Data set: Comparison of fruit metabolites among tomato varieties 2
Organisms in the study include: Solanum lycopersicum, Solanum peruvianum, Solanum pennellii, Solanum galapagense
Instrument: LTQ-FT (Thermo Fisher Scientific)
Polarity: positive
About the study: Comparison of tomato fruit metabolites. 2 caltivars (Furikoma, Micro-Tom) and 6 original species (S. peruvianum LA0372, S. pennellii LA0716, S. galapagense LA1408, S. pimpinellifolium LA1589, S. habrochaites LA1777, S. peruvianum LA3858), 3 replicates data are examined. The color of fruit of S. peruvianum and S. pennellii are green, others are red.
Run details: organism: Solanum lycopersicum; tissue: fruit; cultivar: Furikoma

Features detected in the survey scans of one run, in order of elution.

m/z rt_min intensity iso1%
810.485 3.39 2.9e3 -
810.381 3.42 3.4e4 -
1118.736 3.45 1.3e4 -
1140.663 3.45 8.8e3 -
540.614 3.50 2.3e4 57
269.948 3.50 1.6e4 -
834.413 3.50 1.6e4 126
609.241 3.50 1.3e4 -
553.933 3.50 1.2e4 -
810.952 3.50 1.2e4 -
553.253 3.50 8.8e3 -
625.279 3.50 8.2e3 -
376.035 3.50 7.1e3 -
570.317 3.50 4.8e3 -
312.001 3.50 4.1e3 -
610.317 3.50 3.7e3 -
553.598 3.53 2.5e4 -
1361.773 3.53 7.4e3 -
309.987 3.53 3.7e3 -
309.001 3.58 5.4e3 -
811.388 3.69 8.5e3 58
553.587 3.71 4.3e3 -
311.992 3.74 1.7e4 -
811.439 3.74 1.0e4 -
378.031 3.74 6.3e3 -
821.911 3.74 4.6e3 -
235.185 3.74 3.1e3 -
1102.666 3.77 6.7e3 -
579.272 3.77 6.4e3 -
1218.508 3.77 2.5e3 -
309.006 3.79 3.5e4 -
810.470 3.82 4.7e3 -
1218.583 3.85 8.6e3 -
625.282 3.85 5.9e3 -
310.006 3.87 4.8e3 -
313.993 3.93 7.7e3 -
1140.673 3.93 4.9e3 -
810.381 3.95 3.1e4 -
1114.565 3.95 8.8e3 -
377.043 3.95 5.8e3 -
811.942 3.95 4.4e3 -
540.615 3.98 2.1e4 -
380.034 3.98 1.2e4 -
1362.281 3.98 5.7e3 -
307.991 3.98 5.4e3 -
553.601 4.01 1.8e4 -
265.951 4.01 5.2e3 -
821.413 4.03 7.1e3 65
548.274 4.11 3.4e3 -
312.000 4.14 2.4e3 -
610.263 4.19 1.0e4 -
267.954 4.22 3.3e3 -
810.437 4.25 2.6e4 -
1103.715 4.25 1.1e4 -
611.278 4.25 6.7e3 -
265.951 4.25 5.0e3 -
309.988 4.25 3.4e3 -
811.453 4.25 3.1e3 -
376.034 4.30 7.7e3 -
310.998 4.30 7.2e3 -
377.044 4.30 6.8e3 -
559.256 4.30 3.9e3 -
553.600 4.33 1.6e4 -
1123.698 4.35 1.9e4 -
309.005 4.38 3.6e4 -
1361.276 4.38 6.5e3 -
553.587 4.38 5.0e3 -
810.381 4.41 3.5e4 -
236.184 4.41 2.9e4 -
818.395 4.41 5.6e3 -
1217.509 4.41 4.0e3 -
812.407 4.41 4.0e3 -
267.948 4.41 3.8e3 -
380.035 4.43 9.9e3 -
1102.720 4.49 2.2e4 -
1361.782 4.49 5.8e3 -
571.333 4.49 4.6e3 -
1123.637 4.49 2.6e3 -
1218.584 4.54 1.1e4 -
558.923 4.57 4.9e3 -
810.380 4.62 3.2e4 75
1123.682 4.62 2.8e4 -
553.262 4.62 2.7e4 -
570.326 4.62 1.4e4 -
1118.723 4.62 1.4e4 -
312.999 4.62 1.2e4 -
625.280 4.62 9.7e3 -
609.478 4.62 2.6e3 -
1217.561 4.65 2.3e4 69
1139.659 4.65 1.2e4 72
378.031 4.65 7.2e3 -
1217.509 4.65 4.6e3 -
553.587 4.65 4.3e3 -
1123.639 4.67 4.6e3 -
811.891 4.70 5.4e3 -
1125.712 4.70 3.3e3 -
553.268 4.73 2.5e4 -
570.331 4.73 1.6e4 60
834.920 4.73 1.1e4 -
553.939 4.73 7.8e3 -
380.036 4.75 9.2e3 -
558.591 4.75 4.8e3 -
1103.724 4.81 7.9e3 -
810.380 4.86 3.4e4 -
1217.561 4.86 2.1e4 -
1115.058 4.86 1.2e4 -
553.253 4.86 8.2e3 -
810.846 4.86 6.6e3 -
810.971 4.86 4.1e3 -
1123.699 4.89 2.0e4 -
1119.745 4.89 8.5e3 -
1118.746 4.89 7.4e3 -
611.282 4.89 5.9e3 -
309.988 4.89 4.6e3 -
610.244 4.89 3.5e3 -
1218.513 4.91 2.8e3 -
1218.569 4.94 1.6e4 -
235.178 4.94 1.6e4 -
1114.559 4.94 1.1e4 -
415.450 4.94 7.7e3 -
267.953 4.97 3.3e4 -
313.989 4.97 2.1e3 -
1361.273 5.00 9.1e3 -
834.912 5.00 9.0e3 -
1080.562 5.00 4.4e3 -
810.470 5.00 3.9e3 -
310.006 5.00 3.5e3 -
553.262 5.02 2.2e4 -
235.179 5.02 2.1e4 -
269.949 5.02 1.1e4 -
811.904 5.02 9.9e3 -
1115.565 5.02 8.1e3 -
1495.784 5.02 6.2e3 -
811.454 5.02 5.0e3 -
235.175 5.02 3.6e3 -
1102.711 5.05 3.0e4 -
811.403 5.05 2.9e4 -
812.428 5.07 3.4e4 -
540.615 5.07 1.4e4 -
558.588 5.07 9.2e3 -
812.926 5.07 5.3e3 -
641.275 5.07 5.3e3 -
1139.672 5.16 8.0e3 -
235.185 5.16 3.5e3 -
612.293 5.18 7.1e3 -
553.598 5.21 1.8e4 -
843.458 5.21 4.3e3 -
1123.689 5.26 2.5e4 70
810.437 5.26 2.5e4 73
1217.575 5.26 2.1e4 -
313.992 5.26 9.7e3 -
1114.568 5.26 9.3e3 104
1360.772 5.26 8.6e3 -
1219.572 5.26 6.0e3 -
553.252 5.26 5.5e3 -
610.316 5.26 4.4e3 -
1123.643 5.26 4.0e3 -
819.399 5.26 2.8e3 -
1103.713 5.29 1.0e4 -
819.923 5.29 5.0e3 -
215.849 5.29 4.5e3 -
607.268 5.32 1.3e4 -
376.034 5.34 6.0e3 -
821.916 5.40 6.1e3 -
1115.574 5.43 5.8e3 -
547.937 5.46 5.3e3 -
570.328 5.48 2.2e4 76
311.992 5.48 1.9e4 -
1217.577 5.48 1.8e4 -
553.600 5.48 1.8e4 -
415.200 5.48 1.6e4 -
819.422 5.48 1.5e4 -
1118.735 5.48 1.5e4 -
834.415 5.48 1.4e4 -
610.264 5.48 1.4e4 -
380.034 5.48 1.3e4 -
269.948 5.48 1.2e4 -
830.398 5.48 1.1e4 -
810.953 5.48 1.0e4 -
611.278 5.48 9.3e3 -
821.413 5.48 5.1e3 -
266.958 5.48 4.3e3 -
818.397 5.48 4.2e3 -
570.843 5.48 3.6e3 -
570.315 5.48 3.4e3 -
810.972 5.48 3.1e3 -
811.889 5.51 3.5e3 -
609.376 5.51 3.1e3 -
1217.504 5.54 4.1e3 -
608.271 5.54 3.0e3 -
1140.673 5.56 5.4e3 -
553.267 5.62 2.4e4 -
811.388 5.62 9.7e3 -
610.317 5.62 2.7e3 -
553.263 5.70 2.7e4 -
810.346 5.70 6.5e3 -
1123.642 5.70 4.4e3 -
1218.581 5.73 1.3e4 -
235.175 5.73 3.1e3 -
553.268 5.76 2.0e4 -
610.305 5.76 1.1e4 -
1361.278 5.82 7.8e3 -
821.909 5.82 6.0e3 -
376.039 5.85 3.5e4 -
312.999 5.85 1.1e4 -
313.993 5.85 1.0e4 -
267.948 5.85 5.0e3 -
553.587 5.85 3.7e3 -
307.991 5.90 2.9e3 -
311.992 5.93 1.6e4 -
1218.565 5.93 1.3e4 -
1361.770 5.93 7.9e3 -
1102.663 5.93 6.2e3 -
821.415 5.93 5.8e3 -
1139.661 5.96 1.2e4 -
1114.556 5.96 9.1e3 -
1125.694 5.96 6.7e3 -
1101.713 5.99 3.5e4 70
553.599 5.99 1.8e4 -
1114.575 5.99 6.4e3 -
311.002 6.01 3.7e4 -
309.005 6.01 3.6e4 -
1217.577 6.01 1.5e4 -
558.923 6.01 4.7e3 -
310.998 6.04 4.3e3 -
1101.661 6.07 9.2e3 -
818.396 6.07 6.6e3 -
1219.574 6.07 4.8e3 -
326.120 6.24 3.4e4 -
360.150 6.24 3.0e4 -
377.042 6.24 2.5e4 -
829.284 6.24 1.9e4 -
325.123 6.27 3.0e4 -
464.144 6.27 2.6e4 -
385.171 6.27 2.6e4 -
222.097 6.27 1.2e4 -
384.151 6.30 2.2e4 -
522.203 6.30 1.7e4 -
380.027 6.30 1.3e4 -
470.140 6.30 1.2e4 -
1102.739 6.30 5.2e3 -
378.031 6.33 3.0e4 -
388.094 6.33 1.9e4 -
818.914 6.33 1.2e4 -
361.134 6.36 2.8e4 -
191.103 6.36 2.5e4 -
290.076 6.36 1.6e4 -
381.074 6.36 1.1e4 -
143.118 6.36 7.9e3 -
376.045 6.36 6.6e3 -
540.612 6.38 2.4e4 -
414.046 6.38 1.5e4 -
279.048 6.38 1.4e4 -
1103.703 6.38 1.3e4 -
168.066 6.38 1.3e4 -
810.434 6.38 1.1e4 -
172.169 6.38 8.3e3 -
810.397 6.41 2.4e4 -
380.108 6.41 2.3e4 -
565.156 6.41 2.1e4 -
469.354 6.41 9.2e3 -
380.036 6.41 8.0e3 -
1101.659 6.41 7.5e3 -
610.273 6.44 2.3e4 -
385.092 6.44 2.0e4 -
308.001 6.44 1.3e4 -
336.274 6.44 1.1e4 -
163.060 6.46 2.6e4 -
376.042 6.46 1.9e4 -
195.088 6.46 1.3e4 -
204.087 6.49 3.4e4 -
476.161 6.49 1.1e4 -
783.215 6.52 3.1e4 -
981.472 6.52 1.8e4 125
832.293 6.52 1.6e4 -
276.119 6.55 3.3e4 -
685.226 6.55 3.0e4 -
236.184 6.55 2.9e4 -
1065.310 6.55 1.9e4 -
951.396 6.55 1.5e4 -
391.284 6.55 1.2e4 -
360.154 6.55 1.1e4 -
505.169 6.55 6.2e3 -
364.269 6.58 3.6e4 -
847.292 6.58 3.6e4 -
1185.400 6.58 2.8e4 -
1027.327 6.58 1.4e4 -
723.180 6.58 9.0e3 -
1102.661 6.58 7.4e3 -
1044.381 6.62 3.0e4 42
704.213 6.62 1.5e4 -
702.252 6.62 1.2e4 -
712.199 6.62 1.1e4 -
685.252 6.62 1.1e4 -
724.198 6.65 1.5e4 -
709.197 6.65 1.5e4 -
365.105 6.65 6.8e3 -
666.174 6.68 2.5e4 -
441.100 6.68 2.2e4 -
324.059 6.71 2.0e4 -
295.102 6.71 8.1e3 -
377.045 6.71 5.3e3 -
294.264 6.77 2.4e4 -
610.217 6.77 9.2e3 -
250.209 6.80 9.3e3 -
810.446 6.80 3.9e3 -
522.202 6.83 1.8e4 -
428.036 6.83 1.6e4 -
207.159 6.83 1.4e4 -
336.274 6.86 8.5e3 -
198.185 6.89 1.3e4 -
384.150 6.89 7.2e3 -
541.280 6.89 6.2e3 -
287.162 6.89 5.5e3 -
204.087 6.92 9.8e3 -
612.208 6.92 6.2e3 -
571.233 6.95 2.5e4 -
811.373 6.95 4.8e3 -
818.912 7.01 9.8e3 -
295.267 7.01 4.7e3 -
324.207 7.04 1.3e4 -
238.038 7.04 1.3e4 -
810.432 7.04 8.6e3 -
1118.719 7.04 8.1e3 -
469.353 7.04 6.0e3 -
195.088 7.07 1.3e4 -
204.087 7.07 8.7e3 -
163.060 7.07 6.9e3 -
610.302 7.07 3.1e3 -
540.611 7.10 2.2e4 100
810.874 7.10 6.6e3 -
287.222 7.13 6.7e3 -
224.186 7.13 5.6e3 -
294.264 7.23 3.1e4 -
143.118 7.23 5.8e3 -
1495.767 7.31 1.1e4 -
812.415 7.34 8.1e3 -
810.874 7.37 1.5e4 -
380.025 7.37 8.8e3 -
115.087 7.40 1.3e4 -
610.261 7.40 8.5e3 -
207.159 7.43 1.4e4 -
810.372 7.48 1.7e4 -
1102.663 7.48 8.6e3 -
177.039 7.48 6.1e3 -
266.232 7.53 2.4e4 -
609.259 7.56 2.2e4 -
195.087 7.61 1.4e4 -
810.947 7.64 4.7e3 -
266.232 7.67 2.3e4 -
1146.750 7.67 6.3e3 -
382.029 7.69 9.7e3 -
625.275 7.69 8.1e3 -
819.415 7.72 5.8e3 -
376.041 7.78 2.0e4 -
198.185 7.78 1.4e4 -
610.294 7.78 1.1e4 -
195.088 7.80 1.5e4 -
539.620 7.80 7.9e3 -
811.372 7.80 5.8e3 -
810.398 7.83 3.4e4 -
266.232 7.83 2.4e4 -
378.025 7.83 8.0e3 -
308.084 7.86 6.1e3 -
324.207 7.94 1.3e4 -
378.046 7.97 4.2e3 -
818.911 7.99 1.6e4 -
207.159 8.02 1.3e4 -
607.265 8.02 6.0e3 -
204.087 8.05 4.9e3 -
236.181 8.05 4.2e3 -
195.088 8.08 1.4e4 -
610.302 8.08 4.7e3 -
159.113 8.11 6.0e3 -
235.169 8.11 3.0e3 -
294.264 8.14 3.0e4 -
266.232 8.14 2.1e4 -
551.351 8.14 1.2e4 -
812.418 8.14 1.0e4 -
834.406 8.14 6.7e3 -
610.175 8.14 2.9e3 -
612.208 8.16 3.5e3 -
244.093 8.19 2.8e4 -
348.070 8.19 1.1e4 -
818.394 8.19 4.6e3 -
218.066 8.22 2.3e4 -
287.162 8.25 3.7e3 -
143.118 8.31 8.6e3 -
172.170 8.31 4.3e3 -
244.093 8.34 3.0e4 -
378.038 8.34 2.1e4 -
218.066 8.37 2.6e4 -
142.097 8.37 5.8e3 -
810.843 8.37 3.5e3 -
376.029 8.40 9.2e3 -
382.029 8.40 8.8e3 -
250.209 8.40 8.5e3 -
380.042 8.40 3.8e3 -
540.946 8.42 2.5e4 -
177.039 8.42 1.3e4 -
